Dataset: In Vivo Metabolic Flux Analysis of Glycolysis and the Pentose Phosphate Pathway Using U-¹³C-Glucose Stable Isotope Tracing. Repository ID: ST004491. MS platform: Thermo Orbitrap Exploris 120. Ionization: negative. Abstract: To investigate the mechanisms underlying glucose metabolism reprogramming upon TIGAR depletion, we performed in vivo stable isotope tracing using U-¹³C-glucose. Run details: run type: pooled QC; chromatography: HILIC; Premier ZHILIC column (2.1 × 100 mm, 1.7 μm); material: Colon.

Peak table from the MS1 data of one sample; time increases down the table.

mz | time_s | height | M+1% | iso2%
152.996 | 292 | 2.0e6 | 3 | 3
191.020 | 292 | 1.4e6 | 18 | 6
290.034 | 292 | 1.3e6 | 12 | 6
147.030 | 292 | 1.2e6 | - | -
881.198 | 292 | 1.2e6 | 27 | 9
89.024 | 292 | 1.1e6 | - | -
78.959 | 292 | 1.1e6 | - | -
202.079 | 292 | 1.0e6 | 17 | -
167.046 | 292 | 8.2e5 | - | -
314.973 | 292 | 7.0e5 | - | -
203.087 | 292 | 5.1e5 | - | -
243.027 | 292 | 4.5e5 | - | -
215.046 | 292 | 4.2e5 | - | -
311.979 | 292 | 4.0e5 | - | -
171.006 | 292 | 3.8e5 | - | -
277.953 | 292 | 3.7e5 | - | -
644.160 | 292 | 3.4e5 | 25 | -
701.078 | 292 | 2.6e5 | 44 | -
458.084 | 292 | 2.3e5 | - | -
78.958 | 292 | 2.2e5 | - | -
859.216 | 293 | 1.6e6 | 25 | 8
666.143 | 293 | 1.2e6 | 22 | -
111.009 | 293 | 7.8e5 | 11 | -
897.172 | 293 | 5.2e5 | 21 | 12
682.117 | 293 | 4.8e5 | 21 | 15
245.114 | 293 | 2.7e5 | - | -
344.075 | 293 | 2.5e5 | - | -
903.181 | 293 | 6.5e5 | 30 | -
720.072 | 293 | 2.3e5 | - | -
272.089 | 293 | 2.1e5 | - | -
704.098 | 293 | 1.1e6 | 18 | 11
116.929 | 293 | 1.5e6 | - | -
133.014 | 293 | 1.1e6 | - | -
134.895 | 293 | 1.1e6 | - | -
549.064 | 293 | 3.4e5 | 15 | -
201.071 | 293 | 2.6e5 | - | -
625.257 | 294 | 1.1e6 | 31 | 8
101.024 | 294 | 6.7e5 | 6 | -
135.030 | 294 | 4.2e5 | - | -
556.165 | 294 | 2.8e5 | 24 | -
168.989 | 294 | 2.8e5 | - | -
503.176 | 294 | 2.4e5 | - | -
230.997 | 294 | 1.8e6 | 11 | 6
239.115 | 294 | 6.8e5 | 13 | -
887.291 | 294 | 4.8e5 | 46 | 29
535.084 | 294 | 3.9e5 | 20 | -
128.035 | 294 | 3.5e5 | - | -
435.173 | 294 | 2.5e5 | - | -
631.067 | 294 | 2.1e5 | - | -
99.009 | 294 | 4.1e5 | - | -
525.158 | 294 | 3.7e5 | 17 | -
131.035 | 294 | 3.7e5 | 8 | -
272.007 | 294 | 2.4e5 | - | -
145.014 | 294 | 2.2e5 | - | -
597.191 | 294 | 2.1e5 | 38 | -
179.056 | 294 | 1.1e6 | - | -
407.096 | 294 | 2.5e5 | 16 | -
547.140 | 294 | 2.1e5 | - | -
735.231 | 295 | 2.4e5 | 23 | -
310.102 | 295 | 8.5e5 | 13 | -
672.236 | 295 | 4.1e5 | 28 | -
270.110 | 295 | 2.3e5 | - | -
116.035 | 295 | 2.2e5 | - | -
445.131 | 295 | 4.3e5 | 20 | -
326.076 | 295 | 3.4e5 | 13 | 10
392.105 | 296 | 2.3e5 | 17 | -
382.135 | 296 | 2.1e5 | 17 | -
141.017 | 296 | 1.1e6 | - | -
303.033 | 296 | 3.7e5 | 8 | 11
236.078 | 296 | 3.7e5 | 9 | -
116.035 | 296 | 3.4e5 | - | -
325.015 | 296 | 3.3e5 | 8 | 11
195.906 | 297 | 3.9e5 | - | -
88.040 | 297 | 3.5e5 | - | -
117.929 | 297 | 3.0e5 | - | -
146.966 | 297 | 3.5e5 | - | -
154.062 | 298 | 3.3e5 | - | -
85.029 | 298 | 2.0e5 | - | -
89.024 | 299 | 8.2e5 | - | -
154.947 | 299 | 5.2e5 | - | -
147.030 | 299 | 6.7e5 | - | -
272.883 | 299 | 5.6e5 | - | -
117.929 | 299 | 3.1e5 | - | -
141.017 | 299 | 1.3e6 | - | -
146.966 | 299 | 3.8e5 | - | -
172.958 | 299 | 3.3e5 | - | -
201.026 | 299 | 2.9e5 | - | -
196.994 | 299 | 2.0e5 | - | -
611.242 | 300 | 7.7e5 | 29 | -
154.062 | 300 | 3.4e5 | - | -
172.958 | 300 | 4.0e5 | - | -
154.062 | 301 | 3.7e5 | - | -
195.906 | 301 | 4.5e5 | - | -
134.895 | 301 | 1.4e6 | - | -
268.086 | 301 | 2.4e5 | - | -
432.043 | 301 | 2.2e5 | 16 | -
321.130 | 301 | 8.5e5 | 13 | -
350.040 | 301 | 6.7e5 | 12 | 9
366.014 | 301 | 5.9e5 | 9 | 9
448.017 | 301 | 2.7e5 | - | -
134.895 | 302 | 1.6e6 | - | -
179.056 | 302 | 8.6e5 | - | -
115.004 | 302 | 5.1e5 | - | -
136.892 | 302 | 4.9e5 | - | -
686.099 | 302 | 4.9e5 | - | -
695.080 | 302 | 4.0e5 | 29 | 20
679.106 | 302 | 3.4e5 | - | -
134.047 | 302 | 3.0e5 | - | -
175.025 | 302 | 2.7e5 | - | -
344.032 | 302 | 1.4e6 | - | -
657.124 | 302 | 1.1e6 | 24 | 9
673.099 | 302 | 9.2e5 | 22 | 12
147.030 | 302 | 7.7e5 | - | -
143.046 | 302 | 7.1e5 | - | -
334.072 | 302 | 5.8e5 | 12 | -
1002.163 | 302 | 2.1e5 | - | -
964.208 | 302 | 3.3e5 | 41 | -
980.181 | 302 | 3.1e5 | - | -
323.996 | 302 | 2.2e5 | - | -
498.104 | 302 | 2.1e5 | - | -
702.073 | 302 | 2.1e5 | 28 | -
286.986 | 302 | 2.0e5 | - | -
651.117 | 303 | 1.9e6 | 27 | 14
307.980 | 303 | 3.5e5 | - | -
326.990 | 303 | 3.4e5 | - | -
70.572 | 303 | 2.8e5 | - | -
88.040 | 303 | 4.7e5 | - | -
993.183 | 303 | 4.5e5 | - | -
614.163 | 303 | 4.3e5 | - | -
404.007 | 303 | 3.5e5 | - | -
74.025 | 303 | 2.8e5 | - | -
255.072 | 303 | 2.6e5 | - | -
143.046 | 303 | 1.5e6 | - | -
128.035 | 303 | 1.4e6 | - | -
160.007 | 303 | 9.7e5 | - | -
574.156 | 303 | 6.2e5 | 24 | -
179.046 | 303 | 6.0e5 | - | -
73.791 | 303 | 4.1e5 | - | -
89.024 | 303 | 1.1e6 | - | -
210.088 | 303 | 8.3e5 | 12 | -
982.205 | 303 | 5.8e5 | 40 | -
76.520 | 303 | 5.0e5 | - | -
231.044 | 303 | 2.7e5 | - | -
228.099 | 303 | 2.6e5 | - | -
185.057 | 303 | 2.1e5 | - | -
202.079 | 304 | 2.0e6 | 23 | -
613.160 | 304 | 1.7e6 | - | -
201.071 | 304 | 6.8e5 | - | -
304.061 | 304 | 2.6e5 | - | -
87.009 | 304 | 1.4e6 | - | -
177.034 | 304 | 9.5e5 | - | -
165.040 | 304 | 8.3e5 | - | -
134.047 | 304 | 6.0e5 | - | -
72.683 | 304 | 3.1e5 | - | -
197.057 | 304 | 2.2e5 | - | -
72.571 | 304 | 1.6e6 | - | -
998.178 | 304 | 3.5e5 | 38 | -
305.045 | 304 | 3.3e5 | - | -
692.098 | 304 | 2.6e5 | - | -
960.223 | 304 | 2.4e5 | - | -
111.009 | 304 | 1.9e6 | - | -
413.081 | 304 | 4.1e5 | - | -
268.075 | 304 | 3.4e5 | - | -
194.997 | 304 | 2.1e5 | - | -
614.135 | 305 | 2.0e6 | 20 | -
133.014 | 305 | 1.1e6 | - | -
203.087 | 305 | 1.1e6 | - | -
85.029 | 305 | 6.6e5 | - | -
1000.203 | 305 | 5.2e5 | 55 | -
443.987 | 305 | 3.8e5 | - | -
1038.157 | 305 | 2.4e5 | - | -
194.030 | 305 | 2.0e5 | - | -
347.053 | 305 | 1.2e6 | - | -
147.030 | 305 | 8.4e5 | - | -
665.140 | 305 | 7.5e5 | 20 | -
1040.182 | 305 | 4.1e5 | 43 | -
572.232 | 305 | 2.2e5 | - | -
134.047 | 305 | 7.8e5 | - | -
1022.184 | 305 | 5.7e5 | 43 | -
77.014 | 305 | 5.2e5 | - | -
99.045 | 305 | 3.0e5 | - | -
651.141 | 305 | 2.5e5 | - | -
366.997 | 305 | 2.2e5 | - | -
335.065 | 305 | 2.1e5 | - | -
161.046 | 306 | 1.2e6 | - | -
691.096 | 306 | 8.9e5 | - | -
538.083 | 306 | 8.5e5 | 19 | -
290.034 | 306 | 6.6e5 | - | -
697.103 | 306 | 4.4e5 | 27 | -
418.002 | 306 | 3.8e5 | - | -
556.094 | 306 | 2.0e5 | - | -
715.101 | 306 | 1.1e6 | 24 | -
731.075 | 306 | 5.4e5 | - | -
424.033 | 306 | 2.9e5 | - | -
850.225 | 306 | 2.1e5 | - | -
428.059 | 306 | 8.6e5 | 15 | -
88.040 | 306 | 3.8e5 | - | -
713.078 | 306 | 3.0e5 | 23 | -
712.289 | 306 | 2.7e5 | - | -
194.906 | 306 | 1.7e6 | - | -
195.906 | 306 | 3.2e5 | - | -
368.038 | 306 | 3.1e5 | - | -
444.033 | 306 | 3.0e5 | - | -
523.958 | 306 | 2.4e5 | - | -
116.929 | 307 | 1.2e6 | - | -
178.884 | 307 | 6.6e5 | - | -
245.971 | 307 | 2.7e5 | - | -
197.895 | 307 | 2.5e5 | - | -
195.051 | 307 | 1.1e6 | - | -
112.052 | 307 | 8.2e5 | - | -
179.056 | 307 | 7.4e5 | - | -
304.079 | 307 | 4.7e5 | - | -
830.100 | 307 | 3.8e5 | 26 | -
1031.147 | 307 | 2.5e5 | 51 | -
692.113 | 307 | 2.1e5 | - | -
147.030 | 307 | 9.5e5 | - | -
71.014 | 307 | 6.7e5 | - | -
744.105 | 307 | 2.7e5 | 29 | -
1009.164 | 308 | 9.3e5 | 35 | 12
335.075 | 308 | 3.9e5 | - | -
970.188 | 308 | 3.7e5 | - | -
124.007 | 308 | 3.6e5 | - | -
578.010 | 308 | 2.9e5 | - | -
460.025 | 308 | 2.9e5 | - | -
991.167 | 308 | 2.8e5 | 41 | -
480.030 | 308 | 2.8e5 | - | -
288.888 | 308 | 1.5e6 | 21 | -
86.011 | 308 | 3.0e5 | - | -
344.968 | 308 | 2.5e5 | - | -
111.009 | 308 | 1.5e6 | - | -
129.019 | 308 | 9.9e5 | - | -
684.084 | 308 | 4.8e5 | 21 | -
562.036 | 308 | 4.2e5 | 22 | -
908.069 | 308 | 2.2e5 | - | -
969.185 | 309 | 1.1e6 | - | -
382.870 | 309 | 4.2e5 | - | -
232.083 | 309 | 3.0e5 | - | -
270.877 | 309 | 3.0e5 | - | -
924.042 | 309 | 2.1e5 | - | -
674.028 | 309 | 2.1e5 | - | -
190.952 | 309 | 1.3e6 | - | -
376.927 | 309 | 9.8e5 | - | -
89.024 | 309 | 9.6e5 | - | -
71.014 | 309 | 8.6e5 | 6 | -
425.081 | 309 | 7.7e5 | 15 | 14
760.079 | 309 | 3.0e5 | 37 | -
195.051 | 309 | 1.3e6 | - | -
652.046 | 309 | 1.1e6 | 18 | 8
165.040 | 309 | 1.1e6 | 6 | -
73.567 | 309 | 6.4e5 | - | -
812.050 | 309 | 6.0e5 | - | -
222.978 | 309 | 5.9e5 | - | -
86.011 | 309 | 5.8e5 | - | -
198.893 | 309 | 4.0e5 | - | -
179.884 | 309 | 3.8e5 | - | -
208.916 | 309 | 2.5e5 | - | -
796.076 | 309 | 1.6e6 | 27 | 8
197.895 | 309 | 1.5e6 | 13 | -
183.971 | 309 | 7.4e5 | - | -
211.911 | 309 | 5.8e5 | - | -
379.136 | 309 | 2.3e5 | - | -
250.918 | 309 | 2.0e5 | - | -
253.050 | 310 | 9.1e5 | - | -
993.656 | 310 | 9.1e5 | 65 | -
194.900 | 310 | 7.7e5 | - | -
180.900 | 310 | 4.1e5 | - | -
96.970 | 310 | 2.2e5 | - | -
87.009 | 310 | 1.8e6 | - | -
147.030 | 310 | 1.3e6 | - | -
129.019 | 310 | 1.3e6 | 11 | -
282.038 | 310 | 1.3e6 | - | -
831.137 | 310 | 1.2e6 | 24 | -
225.062 | 310 | 1.1e6 | - | -
342.911 | 310 | 8.9e5 | 11 | -
266.940 | 310 | 5.3e5 | - | -
204.051 | 310 | 3.4e5 | - | -
299.036 | 310 | 2.4e5 | - | -
809.155 | 310 | 2.1e6 | 31 | -
188.963 | 310 | 2.0e6 | - | -
218.067 | 310 | 1.9e6 | 10 | -
307.115 | 310 | 1.8e6 | - | -
281.984 | 310 | 1.3e6 | - | -
89.024 | 310 | 1.2e6 | - | -
101.024 | 310 | 5.6e5 | - | -
168.028 | 310 | 5.2e5 | - | -
280.021 | 310 | 3.9e5 | - | -
248.929 | 310 | 3.4e5 | - | -
694.128 | 310 | 3.1e5 | - | -
83.014 | 310 | 2.8e5 | - | -
363.038 | 310 | 1.5e6 | - | -
245.971 | 310 | 1.3e6 | - | -
165.960 | 310 | 9.8e5 | - | -
298.024 | 310 | 6.7e5 | - | -
687.107 | 310 | 4.8e5 | - | -
847.111 | 310 | 4.4e5 | - | -
119.035 | 310 | 2.7e5 | - | -
795.198 | 310 | 2.6e5 | - | -
330.077 | 310 | 2.5e5 | - | -
102.949 | 310 | 2.5e5 | - | -
650.214 | 310 | 2.3e5 | - | -
100.934 | 311 | 2.0e6 | - | -
88.040 | 311 | 1.4e6 | - | -
426.987 | 311 | 1.0e6 | - | -
331.055 | 311 | 5.4e5 | - | -
227.961 | 311 | 5.4e5 | - | -
408.976 | 311 | 5.2e5 | - | -
184.971 | 311 | 4.4e5 | - | -
175.025 | 311 | 3.8e5 | - | -
280.013 | 311 | 3.4e5 | - | -
331.046 | 311 | 2.6e5 | - | -
442.073 | 311 | 1.9e6 | - | -
193.026 | 311 | 7.1e5 | - | -
958.129 | 311 | 6.3e5 | - | -
168.028 | 311 | 5.6e5 | - | -
139.981 | 311 | 4.6e5 | - | -
265.148 | 311 | 3.8e5 | - | -
556.083 | 311 | 2.7e5 | - | -
480.029 | 311 | 2.6e5 | - | -
215.961 | 311 | 2.5e5 | - | -
99.926 | 311 | 2.4e5 | - | -
349.018 | 311 | 2.1e5 | - | -
241.012 | 311 | 1.7e6 | - | -
458.047 | 311 | 6.3e5 | - | -
407.013 | 311 | 6.2e5 | - | -
273.343 | 311 | 3.7e5 | - | -
703.040 | 311 | 2.8e5 | - | -
333.005 | 311 | 2.8e5 | - | -
641.090 | 311 | 2.1e5 | - | -
201.071 | 312 | 1.8e6 | - | -
541.117 | 312 | 6.9e5 | - | -
203.074 | 312 | 5.0e5 | - | -
735.177 | 312 | 5.0e5 | - | -
194.030 | 312 | 3.1e5 | - | -
130.087 | 312 | 3.0e5 | - | -
606.977 | 312 | 2.9e5 | - | -
113.016 | 312 | 2.8e5 | - | -
98.025 | 312 | 2.2e5 | - | -
351.015 | 312 | 8.5e5 | - | -
173.009 | 312 | 6.6e5 | - | -
118.999 | 312 | 3.1e5 | - | -
384.971 | 312 | 2.9e5 | - | -
83.014 | 312 | 2.2e5 | - | -
620.101 | 312 | 1.4e6 | 25 | -
78.958 | 312 | 6.9e5 | - | -
75.009 | 312 | 6.5e5 | - | -
158.939 | 312 | 5.7e5 | - | -
272.733 | 312 | 4.0e5 | - | -
589.040 | 312 | 3.6e5 | - | -
578.124 | 312 | 2.5e5 | - | -
897.039 | 312 | 2.2e5 | - | -
133.027 | 312 | 2.0e5 | - | -
859.085 | 312 | 1.2e6 | 30 | -
865.093 | 312 | 8.3e5 | 37 | -
110.984 | 312 | 5.0e5 | - | -
256.236 | 312 | 2.8e5 | - | -
96.969 | 312 | 2.5e5 | - | -
450.940 | 312 | 2.4e5 | - | -
876.149 | 312 | 2.1e5 | - | -
192.023 | 313 | 1.5e6 | - | -
571.029 | 313 | 4.1e5 | - | -
625.061 | 313 | 3.9e5 | - | -
114.056 | 313 | 2.2e5 | - | -
444.031 | 313 | 9.0e5 | - | -
881.066 | 313 | 7.3e5 | - | -
168.989 | 313 | 3.3e5 | - | -
209.030 | 313 | 3.0e5 | - | -
486.042 | 313 | 2.6e5 | - | -
305.045 | 313 | 2.5e5 | - | -
272.736 | 313 | 2.1e5 | - | -
248.969 | 313 | 2.0e5 | - | -
163.025 | 313 | 2.0e5 | - | -
724.085 | 313 | 3.3e5 | - | -
608.150 | 313 | 2.6e5 | - | -
115.921 | 313 | 1.1e6 | - | -
450.039 | 313 | 5.5e5 | - | -
777.207 | 313 | 4.2e5 | 39 | -
602.104 | 313 | 3.6e5 | - | -
466.013 | 313 | 3.2e5 | - | -
740.059 | 313 | 3.0e5 | - | -
351.057 | 313 | 3.0e5 | - | -
278.034 | 313 | 2.5e5 | - | -
266.940 | 313 | 2.2e5 | - | -
231.062 | 314 | 1.5e6 | 9 | -
143.976 | 314 | 1.4e6 | - | -
114.020 | 314 | 1.3e6 | - | -
320.987 | 314 | 4.6e5 | - | -
99.926 | 314 | 4.2e5 | - | -
296.008 | 314 | 3.7e5 | - | -
269.088 | 314 | 3.7e5 | - | -
101.934 | 314 | 3.2e5 | - | -
144.976 | 314 | 2.2e5 | - | -
194.030 | 314 | 2.0e5 | - | -
125.965 | 314 | 1.5e6 | - | -
71.014 | 314 | 1.1e6 | - | -
272.883 | 314 | 8.6e5 | - | -
231.955 | 314 | 7.7e5 | - | -
112.012 | 314 | 5.8e5 | - | -
406.002 | 314 | 4.4e5 | - | -
84.939 | 314 | 3.6e5 | - | -
115.921 | 314 | 1.3e6 | - | -
